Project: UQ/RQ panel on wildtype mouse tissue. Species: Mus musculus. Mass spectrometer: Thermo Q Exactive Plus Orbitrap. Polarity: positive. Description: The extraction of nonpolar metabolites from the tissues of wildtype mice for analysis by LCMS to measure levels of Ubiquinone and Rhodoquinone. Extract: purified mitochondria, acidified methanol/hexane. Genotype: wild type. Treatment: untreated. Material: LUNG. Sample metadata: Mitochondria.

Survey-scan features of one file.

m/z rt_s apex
775.582 263 3.7e4
799.625 263 3.4e4
762.568 263 2.8e4
606.467 263 2.1e4
641.485 263 2.1e4
854.698 263 2.0e4
932.686 263 1.9e4
975.738 263 1.5e4
636.560 264 4.5e4
622.554 264 4.4e4
738.645 264 3.8e4
848.643 264 3.3e4
729.573 264 3.2e4
819.580 264 1.8e4
990.738 264 1.6e4
969.717 264 1.5e4
894.175 264 4.8e4
827.630 264 2.5e4
669.518 264 2.2e4
639.477 264 1.6e4
665.584 264 1.5e4
722.635 265 4.1e4
895.722 265 4.1e4
917.710 265 3.2e4
633.413 265 2.7e4
631.311 265 2.3e4
639.579 265 2.3e4
699.045 265 1.8e4
785.593 266 3.7e4
691.513 266 2.3e4
866.155 266 2.3e4
763.571 266 1.7e4
739.638 266 1.6e4
780.666 266 4.7e4
802.602 266 4.6e4
640.572 266 3.9e4
882.720 266 3.6e4
897.735 266 3.5e4
843.646 266 3.4e4
773.596 266 3.4e4
978.771 266 3.3e4
869.707 266 2.9e4
831.637 266 2.8e4
711.561 266 2.8e4
679.587 266 2.7e4
931.702 266 2.5e4
853.709 266 2.5e4
946.735 266 2.4e4
791.574 266 2.4e4
735.629 266 2.4e4
880.727 266 2.3e4
861.495 266 2.2e4
968.753 266 2.1e4
938.742 266 1.9e4
823.119 266 1.8e4
849.651 266 1.8e4
954.757 266 1.7e4
712.051 266 1.6e4
709.624 266 1.6e4
636.569 267 5.3e4
816.630 267 4.0e4
774.443 267 3.6e4
676.520 267 3.4e4
834.606 267 3.2e4
964.728 267 3.2e4
605.540 267 2.8e4
840.714 267 2.7e4
700.425 267 2.4e4
610.613 267 2.2e4
655.017 267 1.9e4
690.039 267 1.6e4
750.511 267 5.3e4
669.420 267 4.2e4
764.654 267 3.5e4
655.510 267 2.9e4
962.743 267 2.3e4
757.084 267 1.6e4
762.637 268 2.0e4
952.209 268 1.7e4
632.997 268 1.7e4
678.589 269 5.4e4
926.749 269 3.2e4
976.735 269 2.9e4
643.374 269 2.6e4
955.765 269 2.2e4
854.572 269 1.7e4
764.675 269 4.1e4
902.682 269 3.3e4
722.626 270 5.3e4
866.719 270 5.2e4
796.681 270 4.7e4
880.738 270 4.4e4
850.708 270 4.3e4
875.633 270 4.1e4
753.663 270 4.1e4
735.504 270 3.8e4
781.687 270 3.6e4
940.764 270 3.3e4
720.618 270 3.0e4
755.635 270 3.0e4
665.593 270 2.6e4
992.746 270 1.8e4
782.673 271 5.5e4
807.680 271 4.9e4
621.545 271 4.5e4
859.676 271 4.4e4
868.714 271 4.2e4
887.677 271 4.1e4
980.774 271 3.6e4
982.780 271 2.1e4
748.650 271 2.0e4
733.414 271 2.0e4
913.733 271 5.4e4
790.590 271 5.1e4
783.656 271 4.0e4
764.538 271 4.0e4
882.734 271 3.9e4
822.589 271 3.3e4
793.533 271 3.2e4
630.464 271 2.8e4
619.435 271 2.2e4
733.551 272 5.3e4
879.578 272 4.1e4
751.525 272 3.8e4
630.547 272 3.8e4
971.773 272 3.7e4
748.523 272 3.1e4
727.448 272 3.1e4
993.760 272 2.2e4
828.660 272 5.4e4
926.772 272 5.4e4
776.564 272 5.1e4
885.713 272 5.1e4
827.662 272 4.9e4
862.624 272 4.5e4
847.626 272 4.2e4
972.770 272 4.1e4
807.558 272 4.1e4
855.694 272 4.0e4
848.617 272 3.8e4
780.530 272 1.9e4
782.662 273 5.3e4
923.758 273 5.3e4
616.579 273 4.6e4
849.599 273 4.5e4
945.734 273 4.5e4
795.701 273 3.7e4
975.750 273 3.5e4
970.762 273 3.4e4
931.723 273 3.3e4
947.743 273 3.1e4
670.414 273 2.7e4
677.595 273 2.6e4
848.768 273 2.4e4
994.785 273 2.3e4
861.495 273 1.9e4
731.418 273 1.8e4
999.758 273 1.4e4
650.602 274 5.5e4
894.747 274 5.0e4
681.616 274 4.7e4
741.610 274 4.5e4
606.558 274 4.4e4
718.540 274 4.1e4
606.379 274 4.0e4
854.710 274 3.9e4
996.804 274 3.7e4
675.508 274 3.6e4
930.729 274 3.4e4
992.755 274 2.8e4
924.778 274 4.5e4
726.625 274 4.2e4
863.613 274 3.7e4
973.751 274 3.6e4
948.755 274 3.5e4
645.335 274 3.3e4
779.681 274 3.3e4
739.653 274 3.1e4
725.644 274 2.1e4
777.680 274 2.0e4
949.778 274 2.0e4
757.473 274 1.9e4
982.774 274 1.9e4
950.781 275 2.8e4
778.550 275 2.6e4
835.720 275 2.3e4
840.667 275 4.7e4
732.639 275 3.8e4
834.733 275 3.6e4
879.770 275 2.9e4
705.630 275 1.9e4
704.510 275 1.7e4
650.615 276 5.5e4
868.748 276 4.3e4
978.794 276 4.2e4
771.627 276 4.0e4
892.748 276 3.9e4
827.689 276 3.9e4
904.702 276 3.2e4
651.608 276 3.0e4
